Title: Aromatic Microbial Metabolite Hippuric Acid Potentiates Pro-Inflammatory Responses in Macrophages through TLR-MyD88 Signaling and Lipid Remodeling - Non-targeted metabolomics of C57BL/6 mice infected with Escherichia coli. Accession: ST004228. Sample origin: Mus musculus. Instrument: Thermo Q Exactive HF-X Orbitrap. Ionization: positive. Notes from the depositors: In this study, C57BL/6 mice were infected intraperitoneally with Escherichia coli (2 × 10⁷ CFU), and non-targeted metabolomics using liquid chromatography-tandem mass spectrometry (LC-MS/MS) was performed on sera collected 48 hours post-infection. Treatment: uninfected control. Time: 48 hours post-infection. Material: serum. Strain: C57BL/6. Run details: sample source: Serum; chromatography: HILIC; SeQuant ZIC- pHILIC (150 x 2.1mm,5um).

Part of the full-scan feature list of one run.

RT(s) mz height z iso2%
171 127.076 4.1e5 - -
171 279.232 3.7e5 - -
171 222.080 3.3e5 - -
172 496.360 1.4e6 - -
172 195.077 9.5e5 - -
172 374.255 4.1e5 - -
172 140.071 3.7e5 - -
172 522.379 3.5e5 - -
172 228.196 3.4e5 - -
172 257.150 3.2e5 - -
173 158.082 2.3e6 - -
173 109.032 1.8e6 - -
173 245.093 5.1e5 - -
173 229.144 4.2e5 - -
173 310.238 3.9e5 - -
173 330.171 3.3e5 - -
174 135.102 5.7e6 1 -
174 169.061 4.9e6 1 -
174 114.092 4.5e6 - -
174 380.257 2.6e6 1 -
174 496.313 8.0e5 - -
174 496.376 4.0e5 - -
174 170.061 3.9e5 - -
174 98.060 3.4e5 - -
174 197.118 3.3e5 - -
174 371.259 3.1e5 - -
175 104.107 3.7e6 - -
175 314.147 7.1e5 - -
175 134.081 4.1e5 - -
175 506.361 3.9e5 - -
175 88.040 3.9e5 - -
177 233.093 5.9e6 1 -
177 297.145 1.9e6 1 -
177 250.094 8.9e5 - -
177 264.269 6.3e5 - -
177 522.378 4.3e5 - -
177 703.576 4.2e5 - -
177 378.241 4.0e5 - -
177 139.112 3.5e5 - -
177 366.168 3.4e5 - -
